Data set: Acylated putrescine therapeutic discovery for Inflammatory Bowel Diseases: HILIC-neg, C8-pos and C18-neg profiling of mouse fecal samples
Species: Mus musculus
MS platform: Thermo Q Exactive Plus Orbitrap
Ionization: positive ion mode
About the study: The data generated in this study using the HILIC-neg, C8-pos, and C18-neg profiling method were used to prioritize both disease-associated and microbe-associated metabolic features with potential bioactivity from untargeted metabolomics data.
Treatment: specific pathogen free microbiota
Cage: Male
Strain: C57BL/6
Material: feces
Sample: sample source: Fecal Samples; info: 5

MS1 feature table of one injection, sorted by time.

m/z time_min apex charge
692.517 7.76 1.2e6 -
593.189 7.76 9.4e5 2
592.938 7.76 6.3e5 -
582.683 7.76 3.6e5 -
678.510 7.76 2.8e5 -
862.621 7.76 2.8e5 3
444.441 7.77 1.3e6 1
784.573 7.77 7.2e5 3
523.646 7.77 4.0e5 -
1028.755 7.77 3.7e5 2
390.318 7.77 2.9e5 1
693.186 7.77 2.6e5 -
431.383 7.77 2.5e5 -
662.732 7.77 3.8e5 -
427.414 7.78 7.7e5 1
523.896 7.78 3.2e5 -
589.447 7.78 4.2e5 1
785.575 7.78 3.6e5 -
651.976 7.79 3.9e5 -
582.182 7.79 8.5e5 -
740.545 7.79 7.4e5 1
785.241 7.79 7.0e5 -
593.439 7.79 6.2e5 -
1007.745 7.79 2.7e5 -
769.897 7.79 9.9e5 3
581.931 7.79 7.0e5 2
465.370 7.80 4.1e5 1
1006.742 7.81 3.8e5 -
848.614 7.81 3.3e5 -
847.946 7.81 2.5e5 1
755.221 7.81 1.2e6 3
878.619 7.81 2.9e5 1
571.677 7.81 2.9e5 -
560.671 7.82 2.7e5 -
512.639 7.82 2.1e5 -
571.176 7.82 8.7e5 -
559.918 7.82 6.7e5 -
1007.244 7.82 4.3e5 -
848.280 7.82 4.1e5 -
460.415 7.82 3.2e5 1
677.841 7.83 1.2e6 -
570.925 7.83 6.6e5 2
640.719 7.83 5.5e5 2
630.213 7.83 3.2e5 -
756.224 7.84 5.1e5 -
640.468 7.84 4.5e5 2
475.378 7.84 2.9e5 1
663.834 7.84 3.5e5 -
986.234 7.84 2.4e5 -
443.409 7.84 1.3e6 -
560.169 7.84 7.5e5 -
984.729 7.84 7.4e5 -
629.461 7.84 4.9e5 2
427.393 7.84 4.1e5 -
425.398 7.84 3.4e5 -
474.451 7.84 2.7e5 -
449.375 7.85 7.9e5 -
522.597 7.85 7.2e5 1
430.403 7.85 6.7e5 -
560.420 7.85 5.4e5 -
833.270 7.85 3.3e5 3
458.435 7.85 2.8e5 -
663.501 7.85 8.6e5 -
985.732 7.86 5.0e5 -
1079.789 7.86 2.3e5 1
819.598 7.86 2.9e5 -
426.410 7.86 2.5e5 -
833.939 7.87 3.6e5 -
804.922 7.87 3.4e5 -
1080.291 7.87 2.9e5 -
726.539 7.88 1.3e6 1
985.231 7.88 7.5e5 -
629.712 7.88 6.6e5 -
618.956 7.88 6.5e5 -
818.595 7.88 4.8e5 3
510.488 7.88 3.7e5 -
526.519 7.88 3.4e5 -
610.480 7.88 2.8e5 1
688.249 7.88 2.5e5 -
1057.776 7.88 2.4e5 1
718.530 7.88 2.1e5 -
554.514 7.88 7.6e5 1
548.912 7.88 6.2e5 1
650.534 7.88 3.2e5 1
549.162 7.89 7.5e5 2
619.207 7.89 3.8e5 -
804.254 7.89 8.5e5 3
717.525 7.89 6.8e5 -
549.413 7.89 4.6e5 -
540.498 7.89 3.2e5 -
485.360 7.89 2.5e5 -
738.505 7.89 2.4e5 -
522.488 7.89 2.2e5 1
789.913 7.90 8.0e5 -
607.448 7.90 7.5e5 2
618.455 7.90 5.4e5 1
537.905 7.90 4.9e5 -
677.242 7.90 4.3e5 2
692.582 7.90 3.1e5 1
741.549 7.90 3.1e5 -
687.998 7.90 2.1e5 2
618.706 7.90 8.2e5 -
676.991 7.90 2.9e5 -
706.597 7.91 4.2e5 1
701.558 7.91 2.3e5 1
538.658 7.91 2.1e5 -
789.244 7.91 8.1e5 3
538.407 7.91 3.3e5 -
666.737 7.91 2.7e5 -
607.699 7.92 9.4e5 2
596.442 7.92 9.1e5 2
803.919 7.92 7.9e5 -
665.985 7.92 4.9e5 2
790.247 7.92 4.1e5 -
597.194 7.92 3.8e5 -
468.336 7.92 2.7e5 -
701.606 7.92 2.4e5 1
699.591 7.92 2.2e5 1
576.498 7.92 1.1e6 1
449.360 7.92 5.1e5 -
469.344 7.92 4.6e5 1
586.188 7.92 4.5e5 -
700.491 7.92 4.4e5 1
481.382 7.92 3.4e5 -
881.735 7.92 3.1e5 1
1058.278 7.92 3.0e5 -
299.258 7.92 2.6e5 -
523.472 7.92 2.3e5 -
691.514 7.92 2.1e5 -
654.978 7.92 6.0e5 1
676.503 7.92 2.6e5 -
790.583 7.92 2.5e5 -
697.858 7.93 2.9e5 -
626.554 7.93 7.8e5 1
698.556 7.94 1.2e6 1
596.693 7.94 9.6e5 -
585.686 7.94 9.5e5 -
398.386 7.94 8.9e5 -
552.498 7.94 7.4e5 1
602.512 7.94 6.8e5 1
395.367 7.94 5.5e5 1
534.488 7.94 4.4e5 1
437.375 7.94 3.7e5 -
488.433 7.94 3.7e5 -
527.400 7.94 3.4e5 -
447.359 7.94 3.3e5 1
603.442 7.94 2.3e5 2
867.293 7.94 2.3e5 -
1015.255 7.94 2.3e5 -
536.504 7.94 2.2e5 -
497.377 7.94 2.2e5 -
585.435 7.94 9.1e5 2
538.156 7.94 5.9e5 -
655.480 7.94 5.2e5 -
666.235 7.94 4.9e5 -
574.481 7.94 4.4e5 1
734.629 7.94 3.8e5 -
644.724 7.94 3.2e5 -
676.170 7.94 2.6e5 -
483.381 7.94 2.6e5 -
774.569 7.95 1.1e6 3
697.523 7.95 7.7e5 -
655.229 7.95 6.3e5 2
775.572 7.95 4.9e5 -
644.223 7.96 7.4e5 -
1014.252 7.96 6.7e5 -
442.404 7.96 5.8e5 -
527.149 7.96 3.7e5 2
516.143 7.96 3.3e5 -
760.562 7.96 9.8e5 -
425.378 7.96 8.2e5 1
643.972 7.96 5.7e5 1
867.627 7.96 3.0e5 3
775.906 7.96 2.7e5 -
586.438 7.96 2.6e5 -
432.419 7.96 2.2e5 -
759.893 7.96 1.2e6 3
760.897 7.96 6.0e5 -
526.899 7.96 3.6e5 -
575.181 7.96 3.6e5 -
1035.763 7.96 3.1e5 2
439.334 7.96 2.3e5 -
564.426 7.96 2.2e5 -
470.420 7.97 1.2e6 1
682.848 7.97 9.7e5 -
1013.750 7.97 6.7e5 1
852.952 7.97 4.1e5 3
515.892 7.97 3.5e5 2
644.473 7.97 5.9e5 -
446.435 7.97 3.5e5 -
415.394 7.97 3.0e5 -
574.680 7.98 9.1e5 -
574.429 7.98 7.2e5 2
683.182 7.98 4.1e5 -
689.559 7.98 1.2e6 1
719.569 7.98 5.9e5 1
692.003 7.98 2.6e5 -
564.175 7.99 3.4e5 -
411.362 7.99 9.7e5 1
633.216 7.99 8.9e5 2
636.496 7.99 3.5e5 1
475.377 7.99 3.3e5 -
852.618 7.99 2.9e5 -
761.231 7.99 2.8e5 -
745.218 8.00 1.3e6 -
560.504 8.00 7.7e5 1
691.753 8.00 2.9e5 -
641.510 8.00 7.2e5 -
563.924 8.00 6.1e5 -
837.942 8.00 4.7e5 3
746.556 8.00 2.4e5 -
691.502 8.00 2.3e5 -
703.010 8.00 2.2e5 -
563.673 8.00 8.0e5 -
582.486 8.00 4.5e5 1
658.536 8.01 2.7e5 1
632.965 8.01 7.0e5 2
823.267 8.01 4.8e5 3
642.513 8.01 3.2e5 -
702.650 8.02 2.4e5 1
809.929 8.02 2.4e5 -
622.461 8.03 8.0e5 -
563.422 8.03 7.8e5 -
746.221 8.03 5.7e5 -
622.711 8.03 3.9e5 -
809.595 8.03 3.8e5 -
688.491 8.03 3.2e5 1
824.270 8.03 3.1e5 -
743.676 8.03 2.2e5 1
622.210 8.03 1.1e6 -
621.959 8.03 6.4e5 -
731.546 8.03 6.4e5 -
780.551 8.03 5.5e5 1
823.936 8.03 5.4e5 -
742.537 8.03 3.9e5 1
786.572 8.03 2.5e5 1
552.414 8.04 5.6e5 2
680.746 8.04 3.5e5 -
550.416 8.04 2.2e5 -
731.211 8.04 1.3e6 -
680.997 8.04 3.1e5 -
611.203 8.05 1.0e6 2
732.598 8.05 1.3e6 1
754.580 8.05 1.1e6 1
794.584 8.05 8.3e5 -
665.655 8.05 5.1e5 1
669.489 8.05 3.3e5 -
610.952 8.06 8.1e5 2
552.667 8.06 8.0e5 2
361.327 8.06 7.8e5 -
808.591 8.06 6.9e5 3
794.919 8.06 4.8e5 -
886.975 8.06 3.3e5 -
1065.286 8.06 2.8e5 2
1087.299 8.06 2.6e5 -
717.205 8.06 2.3e5 -
680.496 8.06 3.0e5 -
599.946 8.07 7.8e5 -
449.154 8.07 3.0e5 -
731.880 8.07 3.0e5 -
541.660 8.07 5.4e5 -
653.511 8.08 2.5e5 1
658.482 8.08 4.9e5 -
1064.784 8.08 2.7e5 -
871.965 8.08 2.3e5 -
600.196 8.08 1.1e6 2
449.375 8.08 8.8e5 1
793.916 8.08 8.3e5 3
669.739 8.08 4.4e5 2
542.162 8.08 2.2e5 -
589.441 8.09 8.4e5 -
541.409 8.09 5.4e5 2
648.556 8.09 4.3e5 1
600.447 8.09 8.5e5 -
658.733 8.09 6.6e5 -
669.990 8.09 4.6e5 -
872.299 8.09 3.3e5 -
589.190 8.10 1.0e6 2
530.403 8.10 5.7e5 2
458.435 8.10 5.4e5 1
857.624 8.10 4.8e5 -
686.472 8.10 4.6e5 1
433.404 8.10 3.3e5 -
373.273 8.10 2.9e5 -
886.640 8.10 2.3e5 -
588.939 8.10 7.4e5 1
600.949 8.10 2.2e5 -
659.235 8.11 3.0e5 -
872.633 8.11 2.8e5 -
658.984 8.11 5.4e5 -
578.434 8.12 7.2e5 -
666.497 8.12 6.5e5 -
702.531 8.12 4.4e5 -
537.487 8.12 2.3e5 -
531.155 8.12 2.2e5 -
779.240 8.12 1.1e6 1
718.582 8.12 1.0e6 1
963.601 8.12 9.8e5 1
779.909 8.12 9.0e5 -
958.645 8.12 8.4e5 1
722.553 8.12 7.3e5 1
647.476 8.12 6.2e5 2
700.571 8.12 5.4e5 1
857.290 8.12 3.7e5 -
430.403 8.12 3.1e5 1
681.490 8.12 2.9e5 -
765.903 8.12 2.5e5 -
668.618 8.12 4.2e5 1
578.685 8.12 3.7e5 -
636.469 8.13 7.5e5 -
506.493 8.13 5.3e5 1
1042.771 8.13 4.7e5 2
638.607 8.13 3.2e5 1
412.414 8.13 1.3e6 1
764.565 8.13 1.3e6 1
524.503 8.13 1.1e6 1
546.485 8.13 5.0e5 -
780.581 8.13 3.3e5 -
706.512 8.13 2.9e5 -
586.540 8.13 2.6e5 -
858.293 8.13 2.2e5 -
647.726 8.14 8.8e5 2
684.500 8.14 3.7e5 -
857.958 8.14 3.6e5 -
474.451 8.14 3.5e5 1
639.566 8.14 2.3e5 1
395.388 8.14 2.2e5 -
636.970 8.14 8.3e5 -
530.653 8.14 6.2e5 -
567.428 8.14 6.1e5 -
842.948 8.14 5.9e5 3
479.407 8.14 3.5e5 -
750.558 8.15 1.2e6 -
485.287 8.15 5.3e5 1
674.571 8.15 4.0e5 1
695.256 8.15 3.2e5 2
847.566 8.15 2.9e5 -
706.263 8.15 2.6e5 -
636.720 8.15 1.1e6 2
577.932 8.15 7.3e5 -
467.276 8.15 2.6e5 -
455.409 8.15 2.6e5 -
518.493 8.15 2.4e5 -
829.276 8.15 2.2e5 -
625.713 8.16 9.9e5 -
560.503 8.16 9.3e5 1
827.938 8.16 5.3e5 3
786.571 8.16 2.1e5 1
566.926 8.16 6.5e5 1
695.507 8.16 3.6e5 -
578.183 8.16 1.0e6 -
625.462 8.16 8.4e5 2
842.613 8.16 6.4e5 -
567.678 8.16 3.3e5 -
683.999 8.16 3.0e5 -
691.574 8.16 2.3e5 -
558.486 8.16 2.2e5 -
578.935 8.16 2.2e5 -
695.005 8.17 2.1e5 -
750.893 8.18 6.3e5 -
828.607 8.18 5.6e5 -
751.227 8.18 2.5e5 -
614.957 8.18 9.0e5 -
639.516 8.18 6.1e5 1
576.460 8.18 2.9e5 1
568.529 8.18 2.6e5 1
614.707 8.19 1.0e6 2
555.919 8.19 7.3e5 2
684.250 8.19 4.4e5 2
736.217 8.19 6.0e5 -
828.941 8.19 3.4e5 -
567.177 8.20 9.2e5 -
556.170 8.20 9.0e5 2
813.263 8.20 8.1e5 3
512.446 8.20 4.9e5 1
814.266 8.20 4.6e5 -
634.561 8.20 3.8e5 1
757.557 8.20 3.8e5 1
785.593 8.20 3.4e5 -
799.256 8.20 9.2e5 -
813.932 8.20 6.5e5 -
673.243 8.20 6.0e5 2
891.311 8.20 2.2e5 3
677.507 8.20 1.0e6 1
762.608 8.20 6.0e5 1
626.215 8.20 5.2e5 -
458.420 8.21 1.2e6 1
798.587 8.21 9.2e5 -
756.553 8.21 8.6e5 -
706.538 8.21 8.4e5 1
614.456 8.21 7.3e5 1
1094.306 8.21 2.6e5 2
610.482 8.21 2.4e5 1
618.524 8.21 2.2e5 -
596.543 8.21 2.2e5 1
463.375 8.21 2.1e5 -
735.883 8.21 1.3e6 1
672.552 8.21 7.4e5 1
417.399 8.21 6.7e5 -
545.415 8.21 6.7e5 -
